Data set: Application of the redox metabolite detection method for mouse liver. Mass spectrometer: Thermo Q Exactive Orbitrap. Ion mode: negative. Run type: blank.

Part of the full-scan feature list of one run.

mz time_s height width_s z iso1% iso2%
259.955 181 1.5e4 16 - - -
119.050 181 1.5e4 8 - - -
279.907 181 1.4e4 5 - - -
335.052 181 1.2e4 6 - - -
191.108 183 2.3e4 27 - - -
295.228 183 1.6e4 5 - - -
163.040 183 1.6e4 6 - - -
225.026 183 1.6e4 5 - - -
213.150 183 1.5e4 24 - - -
240.059 183 1.5e4 6 - - -
84.991 183 1.3e4 8 - - -
336.899 183 1.3e4 8 - - -
236.079 183 1.2e4 6 - - -
234.150 183 1.1e4 18 - - -
141.056 184 2.1e4 78 - - -
183.139 184 1.9e4 27 - - -
192.103 184 1.6e4 11 - - -
166.051 184 1.5e4 32 - - -
181.087 184 1.4e4 6 - - -
179.072 184 1.3e4 14 - - -
236.125 184 1.3e4 6 - - -
239.129 184 1.3e4 9 - - -
169.135 184 1.2e4 8 - - -
142.051 184 1.2e4 14 - - -
490.875 184 1.1e4 11 - - -
139.077 186 2.3e4 35 - - -
295.207 186 1.8e4 10 - - -
166.044 186 1.4e4 9 - - -
94.030 186 1.4e4 12 - - -
207.945 187 2.2e4 24 - - -
168.050 187 2.0e4 6 - - -
295.265 187 1.9e4 28 - - -
381.374 187 1.7e4 6 - - -
259.921 187 1.6e4 9 - - -
130.087 187 1.4e4 6 - - -
206.163 189 1.6e4 12 - - -
122.036 189 1.4e4 6 - - -
96.970 189 1.4e4 6 - - -
186.115 189 1.3e4 12 - - -
126.020 189 1.3e4 11 - - -
154.943 189 1.3e4 6 - - -
153.056 189 1.3e4 6 - - -
117.929 189 1.2e4 6 - - -
253.145 190 1.8e4 21 - - -
157.051 190 2.4e4 36 - - -
94.984 190 2.0e4 12 - - -
240.059 190 1.5e4 15 - - -
235.954 190 1.2e4 11 - - -
242.176 190 1.2e4 6 - - -
97.030 192 1.8e4 33 - - -
376.862 192 1.3e4 5 - - -
226.181 192 1.3e4 6 - - -
113.036 192 1.3e4 15 - - -
398.874 192 1.2e4 5 - - -
201.113 193 2.3e4 23 - - -
293.143 193 1.5e4 12 - - -
299.914 193 1.5e4 9 - - -
403.265 193 1.3e4 5 - - -
440.860 193 1.2e4 7 - - -
121.066 195 1.9e4 12 - - -
262.908 195 1.8e4 15 - - -
431.031 195 1.7e4 3 - - -
336.870 195 1.5e4 27 - - -
84.991 195 1.4e4 9 - - -
180.958 195 1.3e4 14 - - -
328.925 195 1.2e4 10 - - -
380.863 195 1.2e4 3 - - -
145.087 196 2.2e4 18 - - -
249.171 196 2.0e4 9 - - -
165.997 196 1.9e4 15 - - -
522.322 196 1.8e4 6 - - -
130.051 196 1.8e4 18 - - -
123.045 196 1.7e4 20 - - -
246.930 196 1.6e4 11 - - -
315.058 196 1.5e4 9 - - -
108.046 196 1.5e4 14 - - -
116.035 196 1.5e4 15 - - -
236.979 196 1.5e4 4 - - -
275.169 196 1.5e4 9 - - -
201.077 196 1.3e4 11 - - -
181.087 196 1.3e4 6 - - -
395.152 196 1.2e4 6 - - -
328.879 196 1.2e4 58 - - -
416.842 196 1.1e4 8 - - -
183.968 198 2.1e4 26 - - -
192.103 198 2.0e4 32 - - -
219.940 198 1.9e4 24 - - -
116.072 198 1.7e4 21 - - -
154.015 198 1.7e4 35 - - -
225.150 198 1.7e4 8 - - -
86.025 198 1.7e4 6 - - -
130.087 198 1.7e4 12 - - -
94.038 198 1.5e4 6 - - -
241.181 198 1.3e4 17 - - -
173.046 198 1.1e4 6 - - -
153.992 199 1.9e4 27 - - -
273.917 199 1.6e4 9 - - -
242.176 199 1.5e4 21 - - -
105.960 199 1.4e4 6 - - -
312.011 199 1.3e4 12 - - -
